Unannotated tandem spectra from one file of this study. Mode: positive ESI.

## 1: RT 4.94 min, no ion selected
strong (>30%): 551.5000

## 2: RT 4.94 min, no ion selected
strong (>30%): 549.5000

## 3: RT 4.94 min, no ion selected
strong (>30%): 184.1000

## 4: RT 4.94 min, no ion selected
strong (>30%): 184.1000

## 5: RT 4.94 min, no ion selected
strong (>30%): 184.1000

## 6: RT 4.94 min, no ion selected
strong (>30%): 184.1000

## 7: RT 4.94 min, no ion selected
strong (>30%): 346.3000

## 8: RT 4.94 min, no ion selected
strong (>30%): 627.5000

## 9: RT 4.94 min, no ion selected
strong (>30%): 605.6000

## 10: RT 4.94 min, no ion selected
strong (>30%): 649.5000

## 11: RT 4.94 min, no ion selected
strong (>30%): 184.1000

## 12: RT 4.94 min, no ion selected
strong (>30%): 627.5000

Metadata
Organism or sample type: Mus musculus
Acquired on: Agilent 6460 QQQ
Study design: Mouse liver metabolites were mixed with condensates of the MED1 low-complexity domain and phage lambda RNA. Input, aqueous and condensate phases were compared to quantify phospholipid enrichment using isotope-labelled standards. Subsets varied the timing of metabolite addition and the heat step.
Method: standard dilution 1 in 20
Material: liver metabolite extract with MED1 condensates
Extract: no heat step
Metabolite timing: added before incubation
Treatment: MED1 low-complexity domain with 150 nM RNA
Fraction: condensate
Title: Biomolecular condensates create phospholipid-enriched microenvironments (Part 6)
